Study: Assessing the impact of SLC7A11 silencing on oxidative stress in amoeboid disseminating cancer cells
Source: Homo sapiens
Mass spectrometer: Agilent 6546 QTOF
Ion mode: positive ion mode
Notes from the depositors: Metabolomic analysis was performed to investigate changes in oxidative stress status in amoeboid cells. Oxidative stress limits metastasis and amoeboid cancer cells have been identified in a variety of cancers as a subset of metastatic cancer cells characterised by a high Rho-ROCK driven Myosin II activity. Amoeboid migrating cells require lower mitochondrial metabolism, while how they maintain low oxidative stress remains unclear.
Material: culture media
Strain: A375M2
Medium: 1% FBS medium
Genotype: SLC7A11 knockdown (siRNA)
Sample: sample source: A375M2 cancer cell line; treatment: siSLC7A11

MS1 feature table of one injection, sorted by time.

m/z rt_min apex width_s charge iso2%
628.193 16.74 7.5e3 7 1 -
340.354 16.76 1.3e4 6 1 -
546.347 16.76 9.1e3 40 - -
1287.670 16.76 7.9e3 14 1 -
619.194 16.79 9.3e3 7 1 -
333.200 16.81 8.2e3 9 - -
355.146 16.83 4.1e4 7 1 -
311.182 16.83 3.6e4 7 1 -
417.139 16.83 2.9e4 6 1 -
419.156 16.83 1.9e4 8 1 -
255.120 16.84 3.0e4 7 1 -
237.109 16.84 2.0e4 7 1 -
209.115 16.84 1.8e4 6 1 -
349.130 16.84 9.9e3 7 1 -
293.066 16.84 7.7e3 6 - -
419.168 16.86 1.2e4 8 1 -
917.596 16.86 7.0e3 11 1 -
403.195 16.88 1.6e4 10 1 -
342.370 16.88 1.2e4 6 1 -
515.277 16.89 1.3e4 21 - -
297.287 16.91 6.8e3 5 - -
369.185 16.94 2.0e4 7 1 -
340.353 16.94 1.9e4 7 - -
374.322 16.94 1.7e4 6 1 -
927.661 16.96 1.0e4 20 - -
277.175 16.98 7.3e3 9 - -
789.241 17.00 3.2e4 7 1 20
365.310 17.00 2.2e4 6 1 -
451.160 17.01 3.3e4 6 1 -
449.144 17.01 1.2e4 7 1 -
393.305 17.01 1.1e4 8 1 -
879.711 17.01 6.6e3 7 1 -
371.323 17.03 9.2e3 8 - -
242.282 17.08 2.9e4 7 1 -
258.276 17.11 1.3e4 7 - -
513.262 17.11 7.1e3 12 1 -
373.158 17.13 1.4e4 7 - -
104.106 17.13 8.5e3 168 - -
555.383 17.15 1.3e4 20 - -
554.593 17.15 8.5e3 175 - -
118.085 17.15 7.8e3 89 - -
319.055 17.16 1.8e4 8 1 14
898.314 17.16 8.7e3 10 1 -
412.317 17.18 3.4e4 6 1 -
507.194 17.20 1.1e4 8 1 -
342.370 17.23 2.2e4 6 1 -
256.297 17.23 9.1e3 6 - -
474.256 17.25 4.5e4 6 1 8
951.591 17.25 2.4e4 7 1 26
967.582 17.25 7.6e3 7 1 27
256.261 17.25 7.2e3 36 - -
415.206 17.25 7.1e3 7 - -
391.326 17.30 1.5e4 7 1 -
617.243 17.31 2.4e4 9 - -
340.354 17.35 2.4e4 5 1 -
329.133 17.36 1.1e4 7 1 -
475.321 17.36 9.9e3 106 - -
618.247 17.36 8.4e3 10 1 -
395.164 17.38 1.5e4 17 1 -
393.149 17.41 7.5e3 7 - -
107.084 17.43 8.3e3 8 - -
339.118 17.45 2.3e4 7 1 14
453.169 17.45 1.9e4 7 - -
241.141 17.45 1.0e4 6 - -
135.079 17.45 8.2e3 7 - -
269.135 17.46 8.8e3 7 - -
339.151 17.46 7.7e3 8 1 -
469.143 17.46 7.0e3 5 - -
321.128 17.51 2.7e4 6 1 -
409.180 17.51 1.8e4 11 1 -
417.140 17.51 1.4e4 6 1 -
963.497 17.55 7.3e3 6 1 -
335.216 17.56 8.7e3 14 1 -
305.281 17.58 1.1e4 46 - -
343.149 17.58 7.8e3 8 1 -
919.471 17.60 2.4e4 6 1 22
122.070 17.60 7.2e3 131 - -
307.073 17.61 8.1e3 7 - -
471.230 17.61 7.4e3 6 2 -
771.514 17.63 2.0e4 9 1 29
399.145 17.65 3.8e4 6 1 -
411.195 17.65 2.7e4 17 1 -
913.547 17.65 1.1e4 7 1 32
318.313 17.65 9.4e3 5 - -
235.131 17.65 9.1e3 11 - -
273.087 17.65 7.2e3 8 - -
307.222 17.71 8.1e3 10 - -
898.314 17.71 7.6e3 8 1 -
451.190 17.73 8.8e3 6 1 -
249.107 17.73 6.7e3 7 - -
539.205 17.76 2.6e4 7 1 -
423.195 17.76 9.5e3 7 - -
342.370 17.76 7.6e3 6 - -
315.154 17.78 1.3e4 8 1 -
310.232 17.78 1.2e4 7 1 -
682.350 17.80 7.0e3 5 1 -
407.165 17.83 1.2e4 6 1 -
337.232 17.93 9.8e3 15 1 -
507.215 17.95 6.9e3 8 - -
963.497 17.98 1.8e4 7 1 23
493.242 17.98 1.2e4 6 2 -
300.287 17.98 6.7e3 9 - -
103.955 18.00 1.1e4 133 - -
425.283 18.01 9.0e3 10 - -
555.390 18.03 1.6e4 19 1 -
381.258 18.03 1.5e4 16 1 -
539.242 18.03 1.3e4 7 1 13
471.230 18.03 1.1e4 6 2 -
525.227 18.05 2.1e4 14 1 9
430.240 18.05 1.0e4 59 - -
516.376 18.05 8.7e3 5 - -
935.444 18.05 6.6e3 7 1 27
268.297 18.06 9.6e3 6 - -
451.170 18.08 1.3e4 6 1 17
520.248 18.08 1.2e4 6 1 -
554.368 18.10 4.3e4 7 - -
580.337 18.11 6.6e3 6 - -
495.216 18.13 2.6e4 7 1 8
303.154 18.15 7.8e3 14 1 -
283.261 18.16 1.4e4 6 1 -
601.249 18.18 2.4e4 6 1 10
303.060 18.20 6.4e3 9 - -
167.069 18.21 2.8e4 8 1 -
337.102 18.21 1.9e4 7 1 -
853.511 18.21 1.6e4 7 1 21
149.059 18.21 8.0e3 7 - -
147.079 18.23 1.1e4 6 - -
121.027 18.23 1.0e4 6 - -
523.210 18.23 8.7e3 8 1 -
384.092 18.23 7.0e3 6 - -
323.157 18.25 2.4e4 6 1 -
839.282 18.25 1.4e4 6 1 24
337.160 18.25 7.4e3 16 - -
555.379 18.28 2.0e4 28 - -
429.237 18.30 2.9e4 66 - -
599.234 18.30 8.3e3 7 - -
805.544 18.30 7.3e3 58 - -
803.537 18.31 2.9e4 57 - -
407.164 18.31 1.3e4 6 1 -
312.360 18.33 3.7e4 5 1 -
415.269 18.35 1.3e4 74 - -
930.675 18.35 7.8e3 6 - -
339.175 18.36 1.4e4 16 - -
372.363 18.36 1.3e4 45 - -
428.370 18.38 2.3e4 6 1 -
282.277 18.38 1.1e4 32 - -
365.191 18.38 7.5e3 6 - -
389.169 18.38 7.5e3 7 - -
554.369 18.40 5.2e4 9 - -
423.196 18.40 2.4e4 9 1 10
555.391 18.40 1.7e4 15 - -
943.654 18.40 1.0e4 74 - -
283.261 18.40 7.0e3 8 1 -
929.669 18.41 2.5e4 69 1 -
804.541 18.41 1.7e4 64 - -
372.344 18.41 1.7e4 7 1 -
653.357 18.43 6.8e3 6 1 -
391.281 18.45 1.1e4 52 - -
226.949 18.50 8.4e3 115 - -
609.331 18.51 2.4e4 7 1 12
186.220 18.51 2.4e4 6 1 -
298.344 18.56 3.4e4 7 1 -
783.564 18.58 8.3e3 54 - -
353.133 18.60 1.3e4 6 - -
416.371 18.66 1.1e4 6 1 -
209.152 18.66 9.5e3 9 1 -
556.367 18.70 9.4e3 85 - -
549.234 18.71 3.6e4 6 1 -
381.144 18.78 7.4e3 6 - -
1083.785 18.78 6.8e3 21 - -
324.360 18.80 4.5e4 14 1 -
571.363 18.80 7.1e3 7 - -
365.112 18.81 2.6e4 6 1 -
879.514 18.81 6.5e3 6 1 52
323.121 18.83 2.6e4 6 1 -
301.139 18.83 1.0e4 54 - -
581.251 18.83 6.8e3 6 - -
149.022 18.85 2.1e4 70 1 -
413.191 18.86 1.9e4 6 1 -
885.516 18.90 3.3e4 6 1 23
147.079 18.90 1.6e4 7 - -
901.506 18.90 6.8e3 5 1 -
1070.804 18.90 6.7e3 5 - -
347.180 18.91 1.1e4 8 1 -
498.303 18.93 8.8e3 7 1 -
519.346 18.93 8.5e3 8 1 -
369.381 18.93 8.4e3 14 - -
509.232 18.95 4.8e4 7 1 7
1052.862 18.95 7.1e3 7 - -
475.321 18.96 2.1e4 9 1 -
556.453 19.00 9.7e3 8 1 -
431.294 19.01 3.8e4 8 1 9
311.292 19.01 1.7e4 6 1 -
569.380 19.01 9.9e3 20 - -
426.339 19.01 7.0e3 7 - -
556.367 19.05 8.7e3 16 - -
241.175 19.06 8.7e3 6 - -
343.243 19.08 3.8e4 7 1 -
299.217 19.08 2.2e4 7 1 -
354.406 19.08 6.4e3 5 - -
428.370 19.10 6.6e3 7 - -
351.175 19.11 1.2e4 16 - -
312.360 19.13 3.9e4 6 1 -
560.466 19.13 6.7e3 48 - -
400.376 19.15 3.5e4 6 1 -
439.227 19.15 9.3e3 16 1 -
582.311 19.18 7.3e3 5 - -
289.152 19.20 3.2e4 7 1 -
465.243 19.20 7.9e3 5 1 -
641.309 19.21 1.6e4 15 1 14
497.218 19.23 6.6e3 7 1 -
451.227 19.25 1.3e4 6 1 -
431.312 19.26 1.1e4 7 1 -
345.165 19.26 9.6e3 6 - -
444.402 19.26 6.4e3 5 - -
273.146 19.28 1.1e4 7 - -
576.460 19.28 6.4e3 40 - -
241.120 19.30 1.5e4 6 - -
213.126 19.30 1.4e4 6 - -
305.172 19.30 7.5e3 12 - -
351.133 19.31 2.1e4 6 1 -
865.535 19.31 1.4e4 5 1 30
243.134 19.31 9.9e3 7 - -
458.349 19.35 6.5e3 25 - -
143.084 19.36 1.0e4 8 - -
199.110 19.38 9.6e3 6 - -
388.387 19.40 3.9e4 7 - -
227.105 19.40 8.0e3 7 - -
415.206 19.40 6.8e3 10 1 -
445.311 19.40 6.8e3 19 1 -
564.334 19.43 8.0e3 12 1 -
584.482 19.45 1.3e4 4 1 -
235.167 19.46 4.6e4 7 1 -
189.126 19.46 1.2e4 7 - -
249.183 19.48 1.4e4 7 1 -
493.237 19.50 1.2e4 8 1 -
567.273 19.51 2.4e4 7 1 -
352.243 19.51 2.1e4 7 1 -
465.243 19.55 1.9e4 6 1 -
471.289 19.55 7.8e3 8 - -
235.131 19.58 2.0e4 7 1 -
161.095 19.60 3.3e4 7 1 -
340.391 19.60 3.2e4 7 1 -
294.204 19.60 2.8e4 7 1 -
203.105 19.60 2.3e4 7 - -
315.134 19.60 1.7e4 9 1 -
277.178 19.60 1.6e4 19 1 -
575.330 19.60 1.3e4 6 1 -
784.569 19.60 6.5e3 40 - -
813.561 19.61 9.0e3 11 1 27
435.195 19.61 9.0e3 6 - -
845.518 19.61 8.5e3 7 1 -
179.105 19.61 7.0e3 12 - -
607.239 19.63 2.1e4 5 1 -
460.411 19.66 7.3e3 5 - -
801.491 19.68 1.4e4 7 1 -
451.227 19.70 7.2e3 17 - -
757.466 19.71 1.7e4 7 1 -
752.512 19.71 1.2e4 7 1 -
479.258 19.75 1.4e4 7 1 -
709.466 19.75 7.3e3 7 - -
530.420 19.75 6.6e3 5 - -
399.235 19.76 1.1e4 6 - -
437.191 19.76 1.1e4 6 - -
416.261 19.76 9.3e3 6 1 -
458.284 19.76 7.5e3 5 - -
713.440 19.78 2.6e4 6 1 15
708.485 19.78 8.4e3 6 1 -
497.210 19.78 7.4e3 6 - -
484.251 19.80 3.3e4 6 1 -
505.180 19.80 2.3e4 6 1 -
395.204 19.80 2.1e4 6 1 -
1019.603 19.80 1.7e4 6 1 34
526.272 19.80 1.1e4 6 1 -
467.224 19.80 7.5e3 6 - -
365.133 19.81 1.9e4 11 1 -
225.110 19.81 1.1e4 6 - -
512.282 19.81 6.8e3 5 - -
669.414 19.83 3.3e4 6 - -
665.441 19.83 1.0e4 6 1 -
519.410 19.85 1.3e4 5 - -
664.458 19.85 1.1e4 7 1 -
565.229 19.85 1.0e4 9 1 -
480.401 19.85 8.8e3 5 - -
593.289 19.86 9.7e3 6 - -
421.229 19.88 5.1e4 7 1 -
597.234 19.88 4.6e4 5 1 8
625.388 19.88 3.6e4 6 1 10
620.433 19.88 1.1e4 5 1 -
1163.736 19.88 1.0e4 9 - -
475.226 19.90 2.0e4 6 1 -
621.415 19.90 1.3e4 9 1 -
445.253 19.90 1.1e4 6 - -
511.190 19.90 8.5e3 5 - -
529.424 19.91 1.1e4 4 - -
581.362 19.93 3.5e4 6 - -
